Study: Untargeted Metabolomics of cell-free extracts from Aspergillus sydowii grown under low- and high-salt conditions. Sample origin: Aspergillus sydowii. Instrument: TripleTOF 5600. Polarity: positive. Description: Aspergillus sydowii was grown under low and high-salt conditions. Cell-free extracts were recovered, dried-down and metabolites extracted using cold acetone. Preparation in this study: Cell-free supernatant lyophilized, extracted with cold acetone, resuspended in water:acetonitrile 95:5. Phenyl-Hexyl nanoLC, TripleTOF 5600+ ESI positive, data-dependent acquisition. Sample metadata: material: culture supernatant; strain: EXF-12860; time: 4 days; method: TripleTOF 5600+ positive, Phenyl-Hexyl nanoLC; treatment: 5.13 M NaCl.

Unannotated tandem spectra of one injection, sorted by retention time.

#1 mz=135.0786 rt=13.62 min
m/z 61.0309 31.0; 89.0610 100.0; 107.0856 3.7; 135.0805 11.8

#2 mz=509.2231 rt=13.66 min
m/z 211.0796 5.3; 216.1239 2.1; 235.1013 2.1; 263.0983 2.0; 271.1009 4.0; 285.1155 4.8; 321.1292 100.0; 357.1286 2.0; 357.1455 2.9; 375.1503 49.7; 376.1881 18.9; 377.1713 2.0; 430.2480 2.5; 509.2200 61.6

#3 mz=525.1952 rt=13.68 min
m/z 227.0633 11.8; 233.0463 1.0; 245.0674 1.0; 337.0915 7.8; 337.1197 0.8; 363.1337 1.2; 379.1919 1.2; 391.1261 11.1; 391.1462 2.9; 394.1648 1.7; 430.2405 1.3; 479.1101 0.9; 507.2350 1.4; 525.1966 100.0

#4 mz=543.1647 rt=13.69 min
m/z 147.0442 4.3; 245.0324 7.1; 265.0379 4.9; 305.0385 4.1; 305.1515 3.5; 319.0372 5.4; 323.0333 9.3; 335.0421 4.6; 337.0440 3.7; 353.0363 6.9; 355.0663 24.6; 409.1012 100.0; 497.0469 5.2; 515.2208 15.8

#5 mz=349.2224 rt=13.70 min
m/z 81.0702 25.3; 89.0580 78.6; 133.0874 28.8; 171.0985 46.0; 202.1062 100.0; 203.1053 10.0; 261.0414 11.4; 265.1709 45.8; 283.1359 11.8; 285.1753 47.5; 293.2004 24.1; 302.1948 24.5; 340.7069 51.9; 349.2203 53.9

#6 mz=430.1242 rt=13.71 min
m/z 123.1172 3.5; 159.0646 2.6; 216.1228 61.6; 242.0268 5.2; 298.1971 2.2; 302.0455 2.0; 314.0501 2.0; 353.1031 3.6; 366.1158 5.9; 370.1056 8.3; 384.1232 7.2; 394.1013 5.8; 412.1179 100.0; 430.1294 19.9

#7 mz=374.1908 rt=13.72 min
m/z 138.1287 61.4; 202.1054 13.6; 219.0647 53.0; 227.0276 9.1; 245.0318 12.4; 268.9951 23.1; 269.0311 8.9; 269.9959 35.4; 280.1426 9.1; 284.0439 10.5; 288.8649 7.9; 345.2271 27.6; 356.0679 23.8; 358.0694 100.0

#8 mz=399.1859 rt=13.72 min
m/z 172.1337 0.7; 193.0648 1.1; 202.1035 0.6; 211.0926 30.3; 229.0919 1.8; 381.1700 35.8; 399.1878 100.0

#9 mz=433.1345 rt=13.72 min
m/z 156.9778 3.6; 158.9922 3.0; 170.9958 7.4; 227.0226 15.0; 243.0155 3.7; 245.0311 63.4; 263.0326 2.3; 263.0572 3.1; 350.9645 2.7; 385.2734 2.8; 396.9643 15.1; 415.1197 58.5; 415.1504 10.6; 433.1334 100.0

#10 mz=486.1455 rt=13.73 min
m/z 202.1080 10.4; 242.0312 14.7; 243.0276 16.3; 297.0321 9.6; 298.0347 16.3; 298.0562 11.4; 298.1084 12.0; 346.1806 18.2; 356.0536 9.2; 386.2105 13.7; 386.2364 13.7; 425.1375 98.5; 438.1330 22.6; 486.1438 100.0

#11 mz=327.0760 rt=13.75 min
m/z 98.9841 8.7; 123.1129 10.9; 174.9902 22.7; 202.1047 29.2; 227.0235 13.7; 245.0296 87.4; 245.1373 8.7; 250.1580 9.6; 263.0394 8.7; 281.0610 20.6; 286.0586 51.9; 309.2186 9.0; 310.1263 9.2; 327.0754 100.0

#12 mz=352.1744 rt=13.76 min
m/z 81.0714 27.6; 89.0583 30.8; 103.0735 29.0; 113.0595 41.2; 123.1188 47.6; 145.0547 44.2; 202.1015 87.6; 220.1187 36.4; 233.1438 46.8; 261.1396 39.6; 271.1450 26.9; 289.1575 100.0; 316.2111 29.0; 334.1249 52.3

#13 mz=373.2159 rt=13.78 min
m/z 73.0476 6.2; 202.1102 2.2; 209.1685 1.8; 227.0668 2.0; 266.9983 11.6; 268.0006 6.0; 268.9970 43.4; 283.0480 3.0; 285.0055 1.9; 297.2188 2.8; 345.2229 1.8; 355.0758 2.6; 357.0662 100.0; 373.2106 1.9

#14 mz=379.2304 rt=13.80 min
m/z 123.1163 14.3; 133.0844 9.2; 165.1081 17.5; 184.1331 7.5; 202.1063 28.6; 216.1237 15.5; 220.1145 13.5; 246.1345 9.4; 256.8280 8.8; 260.1497 14.8; 272.1669 71.4; 284.1924 7.4; 324.2230 7.5; 379.2303 100.0

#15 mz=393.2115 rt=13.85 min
m/z 89.0590 14.3; 131.0655 16.7; 133.0844 37.6; 177.1138 24.0; 184.1353 15.3; 202.1087 16.8; 221.1342 25.9; 337.1923 27.9; 347.1609 19.9; 355.2390 17.0; 373.2122 100.0; 375.0825 21.8; 375.2411 18.5; 393.2144 69.2

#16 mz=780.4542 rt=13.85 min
m/z 89.0597 20.7; 99.0421 23.1; 131.0714 32.2; 133.0852 100.0; 155.0728 36.5; 173.0717 22.5; 177.1187 79.6; 199.0971 20.7; 217.1141 28.8; 243.1227 26.7; 305.1585 25.6; 763.3961 33.7; 763.4210 81.0; 780.4503 20.5

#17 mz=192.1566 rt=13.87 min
m/z 131.9490 19.2; 134.0672 7.8; 139.1093 40.1; 145.9978 22.9; 146.0082 5.4; 146.9705 58.1; 157.1214 100.0; 160.0524 5.6; 169.0618 7.7; 174.0258 32.9; 174.0997 28.8; 175.1280 27.7; 175.1411 8.3; 176.9790 6.1

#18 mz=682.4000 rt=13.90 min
m/z 103.0195 5.8; 131.0748 3.0; 145.0680 18.7; 147.0473 100.0; 189.0940 16.8; 191.0727 44.3; 235.0872 3.4; 235.1014 16.0; 279.1238 7.1; 323.1499 4.2; 353.0881 3.1; 594.2696 3.2; 629.3469 13.3; 629.3765 9.7

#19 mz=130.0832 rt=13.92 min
m/z 61.0306 36.2; 70.0778 1.0; 89.0600 100.0; 90.0292 1.6

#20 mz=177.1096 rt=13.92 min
m/z 61.0307 27.5; 89.0608 100.0; 90.0043 1.0; 149.0226 1.1; 159.1092 1.1

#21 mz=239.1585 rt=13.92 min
m/z 123.0018 10.5; 145.0119 3.3; 151.0349 10.3; 165.0152 8.7; 193.0457 21.5; 193.1127 3.7; 197.0723 14.9; 197.9279 3.9; 203.1476 6.6; 221.0868 5.9; 221.1125 5.0; 221.1320 8.2; 221.1552 10.2; 239.1589 100.0

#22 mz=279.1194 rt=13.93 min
m/z 121.1010 3.0; 149.0224 100.0; 149.0935 5.0; 165.0912 2.4; 175.1190 1.6; 185.0963 2.3; 201.0455 2.2; 205.0853 10.0; 213.0592 4.7; 219.1042 5.8; 231.1124 4.9; 232.1403 2.0; 239.1429 2.2; 270.1909 1.4

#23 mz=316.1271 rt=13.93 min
m/z 123.1160 4.5; 146.0593 6.3; 153.0627 11.4; 154.0718 54.7; 179.0799 6.7; 195.0771 12.2; 202.1065 4.8; 252.1112 3.8; 270.1223 4.9; 282.1169 8.4; 288.1367 6.6; 298.1219 39.6; 299.1245 7.4; 316.1267 100.0

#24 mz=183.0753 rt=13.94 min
m/z 80.9911 2.3; 97.9682 2.8; 98.9839 9.7; 105.0322 6.0; 109.0234 3.2; 127.0145 23.0; 127.0378 2.6; 137.0550 5.6; 137.9629 10.0; 138.9700 2.5; 141.9350 3.9; 141.9576 19.4; 155.0468 36.3; 183.0772 100.0

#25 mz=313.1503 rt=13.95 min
m/z 120.0802 100.0; 123.1131 28.8; 143.0928 14.3; 149.0227 36.5; 166.0843 32.0; 168.1010 15.5; 202.1027 22.2; 227.1341 14.4; 242.1389 14.9; 245.1391 17.4; 249.0704 15.1; 285.1853 16.1; 295.1368 16.4; 295.2277 32.8

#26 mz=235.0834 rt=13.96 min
m/z 71.0872 1.1; 161.1334 1.3; 179.1036 1.9; 189.1680 1.1; 189.9736 1.1; 189.9854 3.8; 193.0698 1.4; 206.0762 1.1; 207.0910 3.7; 207.1133 1.9; 217.0539 3.1; 217.1926 8.8; 217.2079 1.1; 235.0859 100.0

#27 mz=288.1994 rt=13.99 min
m/z 130.0678 3.7; 156.1219 1.8; 175.1167 15.5; 183.9115 1.3; 195.9431 2.0; 216.1311 1.9; 239.1493 1.3; 241.9886 3.8; 247.1454 4.1; 260.1421 2.5; 270.1083 1.6; 270.1503 1.6; 271.1590 1.5; 288.1984 100.0

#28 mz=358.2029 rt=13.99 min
m/z 123.1154 41.0; 143.0932 46.1; 159.0605 34.2; 190.1218 31.6; 202.0969 29.9; 202.1089 80.3; 216.1229 100.0; 241.8292 40.9; 250.1538 55.8; 261.8364 37.1; 284.1885 31.4; 312.8589 33.0; 313.2353 36.0; 350.2070 31.7

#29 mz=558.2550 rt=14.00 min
m/z 86.0959 16.8; 190.1136 19.7; 215.1093 10.1; 216.0982 23.5; 228.1681 35.2; 285.1841 8.8; 303.1989 88.7; 311.1698 20.6; 328.1964 46.9; 329.1706 14.9; 329.1887 22.7; 445.1703 27.3; 483.2320 11.4; 558.2495 100.0

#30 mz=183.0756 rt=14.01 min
m/z 80.9962 3.4; 97.9682 6.2; 98.9828 11.1; 105.0392 2.5; 109.1065 1.9; 126.9487 2.1; 127.0154 28.6; 137.0649 0.7; 137.9606 5.5; 141.9582 17.7; 155.0482 39.1; 165.0892 4.8; 183.0791 100.0

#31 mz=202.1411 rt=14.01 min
m/z 57.0713 2.0; 71.0529 9.5; 85.0661 3.7; 86.0966 46.6; 90.0578 2.5; 132.1007 100.0; 156.0956 9.2; 156.1382 96.1; 158.0020 3.3; 160.9811 3.4; 184.1328 25.9; 202.1416 88.1

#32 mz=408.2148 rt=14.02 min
m/z 89.0595 11.1; 109.0208 10.1; 133.0873 12.8; 153.0478 16.0; 177.1118 8.6; 197.0732 18.5; 221.1394 6.9; 241.0969 5.7; 302.0757 4.0; 316.0450 5.8; 316.1108 6.6; 316.1273 9.0; 390.1925 5.5; 391.1937 100.0

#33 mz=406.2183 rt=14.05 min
m/z 89.0624 10.4; 107.0291 14.5; 133.0827 6.9; 133.0935 4.6; 151.0516 20.3; 177.1119 11.3; 195.0792 34.2; 202.1001 5.7; 221.1330 3.0; 239.0953 4.6; 239.1116 3.1; 389.1906 100.0; 389.2454 2.0; 406.2207 8.1

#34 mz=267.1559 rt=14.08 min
m/z 123.0044 18.6; 142.1208 37.3; 181.0717 18.2; 193.0792 28.7; 203.1367 12.9; 207.1254 16.7; 209.1149 31.2; 221.0683 13.4; 221.0867 38.6; 221.1553 17.0; 225.1056 75.9; 231.1349 28.4; 239.1648 19.0; 249.1323 100.0

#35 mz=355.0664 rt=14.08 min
m/z 73.0480 3.9; 196.1655 2.1; 202.1040 2.4; 216.1301 2.0; 261.0268 1.4; 266.9997 36.6; 268.9696 1.1; 281.0483 5.9; 283.2015 1.5; 291.0510 1.1; 309.0675 2.3; 337.1742 2.8; 337.2473 1.6; 355.0684 100.0

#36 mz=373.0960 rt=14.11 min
m/z 73.0465 5.4; 75.0434 1.5; 202.0925 1.7; 266.9942 11.3; 268.0061 5.8; 268.9968 36.5; 270.9772 4.1; 283.0467 2.1; 287.0033 2.0; 341.0324 1.3; 355.0582 6.1; 356.0643 5.1; 357.0663 100.0; 373.0961 4.0

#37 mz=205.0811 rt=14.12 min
m/z 105.0331 8.0; 128.9533 35.6; 131.9878 13.5; 147.0043 14.3; 147.0376 23.8; 149.0185 100.0; 149.0296 38.3; 158.9757 19.8; 159.9734 37.2; 163.0205 5.0; 187.0613 56.3

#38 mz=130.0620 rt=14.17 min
m/z 61.0312 30.6; 89.0614 100.0; 89.9321 1.2; 130.0648 94.4

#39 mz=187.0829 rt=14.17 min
m/z 98.9763 7.7; 101.9626 3.0; 113.9641 3.7; 116.9527 3.9; 128.9488 19.0; 140.9533 3.2; 140.9854 7.1; 141.9581 32.6; 142.9931 3.7; 145.9537 17.4; 158.9686 3.8; 171.0840 5.9; 171.9671 5.1; 187.0859 100.0

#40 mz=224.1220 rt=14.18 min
m/z 137.9637 5.0; 138.9744 1.8; 149.0208 2.0; 150.0271 4.4; 153.0025 3.4; 178.0580 4.0; 181.0349 2.8; 182.9617 14.7; 182.9987 2.2; 183.0527 5.5; 207.0344 3.3; 208.0321 29.0; 211.0498 2.6; 224.1259 100.0

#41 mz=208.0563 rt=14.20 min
m/z 122.9822 14.2; 133.0612 20.4; 135.0288 13.0; 144.0893 16.0; 150.0973 11.8; 163.0255 100.0; 163.1058 20.5; 166.9668 20.7; 173.0939 34.8; 175.0652 19.1; 190.0587 15.5; 191.0588 34.0; 191.1017 27.3; 191.1202 13.3

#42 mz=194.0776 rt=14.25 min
m/z 121.0507 3.5; 128.0424 2.9; 130.0616 3.4; 133.0512 9.4; 144.0423 16.1; 146.0600 49.2; 148.0469 3.9; 148.0812 6.0; 159.0675 61.7; 160.0744 8.2; 161.0860 2.4; 176.0765 9.4; 177.0759 100.0; 194.0794 89.3

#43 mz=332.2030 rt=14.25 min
m/z 115.0347 3.3; 115.0471 3.0; 123.1119 4.4; 123.1219 1.0; 160.0530 3.9; 160.0590 1.6; 174.0749 27.5; 184.1269 3.3; 192.0880 100.0; 240.0906 10.0

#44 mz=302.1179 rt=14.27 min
m/z 115.0362 48.2; 123.1130 21.2; 170.0790 100.0; 188.0921 39.5; 202.1077 26.7; 209.1193 16.8; 232.0252 23.6; 240.0907 32.1; 249.1456 20.4; 267.1533 21.1; 270.0958 30.8; 270.1065 21.3; 284.0985 26.2; 284.1646 34.3

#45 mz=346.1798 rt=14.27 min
m/z 60.0461 6.0; 74.0652 4.5; 100.0762 9.7; 120.0570 13.3; 123.1158 17.8; 156.1375 14.5; 202.1001 9.8; 211.1366 32.5; 214.1421 6.9; 293.2119 19.0; 311.2239 5.4; 328.1678 6.3; 328.2471 6.0; 346.1788 100.0

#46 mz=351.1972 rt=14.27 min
m/z 124.1171 6.4; 143.0953 14.2; 145.0589 10.8; 192.0989 8.0; 201.1100 100.0; 202.1062 23.2; 227.1385 8.7; 243.1423 13.5; 245.1461 16.5; 284.1868 7.3; 287.0923 9.8; 333.1795 22.9; 333.2008 21.6; 333.2188 6.7

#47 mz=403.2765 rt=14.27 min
m/z 86.0937 17.0; 132.0972 71.1; 156.1377 89.2; 184.1300 32.4; 184.1426 19.1; 185.0845 3.8; 202.0987 8.0; 202.1431 100.0; 311.1195 49.6; 329.1255 10.2

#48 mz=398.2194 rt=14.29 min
m/z 103.0356 10.5; 123.1151 10.8; 143.0928 13.5; 175.0946 10.4; 202.1100 20.9; 248.0090 9.9; 265.1150 11.2; 278.0227 17.8; 285.1949 9.5; 311.1308 100.0; 329.1362 15.3; 344.0989 10.5; 352.0572 15.3; 380.1166 15.3

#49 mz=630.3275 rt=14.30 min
m/z 133.0842 3.8; 261.1240 3.2; 305.1589 4.3; 349.1806 7.6; 389.1812 3.2; 393.2084 5.2; 437.2335 9.2; 481.2414 3.7; 481.2623 6.2; 542.2462 3.4; 569.3206 4.7; 608.3239 3.2; 609.2811 3.6; 630.3281 100.0

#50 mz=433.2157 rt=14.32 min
m/z 89.0620 33.4; 133.0836 23.3; 177.1134 29.6; 195.0784 50.8; 202.1078 43.1; 227.1748 24.4; 285.1843 23.9; 291.6788 24.1; 341.1975 28.0; 381.2206 27.6; 387.1010 23.8; 387.1466 39.7; 387.2160 43.7; 392.2212 100.0

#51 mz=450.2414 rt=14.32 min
m/z 89.0640 6.2; 107.0240 18.1; 133.0790 6.5; 133.0904 31.7; 151.0512 37.6; 177.1140 13.4; 195.0759 32.9; 221.1291 8.4; 224.1241 23.5; 239.0976 8.1; 280.0860 5.8; 303.0963 6.1; 433.2204 100.0; 450.2480 98.2

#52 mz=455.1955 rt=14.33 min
m/z 182.1568 4.8; 183.1639 3.9; 199.1837 3.3; 200.1821 4.4; 200.1899 3.7; 201.1802 5.6; 227.1716 53.4; 228.1761 100.0; 229.1786 50.8; 326.1024 5.4; 349.1136 5.6; 367.1530 3.5; 419.2135 4.0; 455.1960 72.5

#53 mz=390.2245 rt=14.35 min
m/z 89.0620 46.3; 124.0823 30.8; 133.0855 100.0; 147.0455 98.1; 148.0508 34.2; 155.1019 50.2; 177.1156 61.6; 189.0930 53.1; 204.1556 29.9; 357.0727 37.6; 372.1858 28.8; 372.2102 28.8; 373.0858 38.5; 373.1090 28.9

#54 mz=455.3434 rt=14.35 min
m/z 182.1456 3.1; 183.1576 4.4; 199.1797 10.9; 200.1809 3.3; 201.1911 2.2; 227.1743 71.6; 228.1777 100.0; 228.2123 1.8; 229.0796 2.3; 229.1821 56.2; 229.2056 2.3; 349.1211 2.9; 367.1219 7.8; 455.3397 2.5

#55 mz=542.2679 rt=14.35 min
m/z 366.1845 3.7; 393.1224 10.2; 393.1385 4.3; 395.1961 3.3; 411.1207 2.9; 420.1901 2.9; 421.1841 6.8; 449.1702 6.8; 449.1897 10.0; 450.1913 48.3; 463.1838 7.5; 477.2131 5.8; 506.2540 100.0; 524.2529 11.5

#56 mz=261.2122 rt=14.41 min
m/z 133.0621 5.8; 157.0347 18.1; 173.0118 21.2; 180.1370 20.9; 189.1157 6.1; 191.0194 6.1; 198.1494 100.0; 207.1342 8.0; 215.0737 29.8; 215.1288 8.2; 216.1587 62.9; 225.1360 13.3; 225.1741 8.3; 261.2122 13.5

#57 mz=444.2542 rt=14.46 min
m/z 81.0726 0.7; 123.1166 5.3; 129.0533 0.9; 133.0773 0.9; 159.0637 1.3; 173.0718 0.7; 173.0827 3.0; 176.0863 0.7; 190.1096 2.5; 214.1302 1.9; 216.1228 26.8; 230.1407 35.3; 298.1987 3.4; 444.2574 100.0

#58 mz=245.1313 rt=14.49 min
m/z 86.0969 4.0; 129.0027 6.0; 139.1108 5.2; 145.9668 6.5; 153.1287 7.4; 157.0355 12.1; 158.9693 6.0; 163.1118 14.9; 181.1217 37.1; 191.1065 41.7; 199.0752 5.2; 204.0079 5.2; 209.1149 100.0; 227.1260 17.0

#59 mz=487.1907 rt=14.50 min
m/z 182.1028 56.8; 200.1106 21.1; 213.0552 40.4; 229.1478 17.6; 240.1121 42.0; 257.1339 95.0; 261.1391 17.9; 261.1612 26.8; 311.1185 22.5; 324.1363 37.9; 384.1699 26.0; 412.1582 100.0; 444.1845 53.7; 470.1638 62.4

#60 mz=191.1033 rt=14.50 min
m/z 71.0505 10.3; 91.0494 1.6; 91.0595 3.1; 121.0570 3.6; 121.0682 7.2; 129.0671 1.9; 131.0534 3.7; 131.0896 11.2; 133.0644 100.0; 145.1022 52.0; 149.9507 2.0; 173.0954 98.2
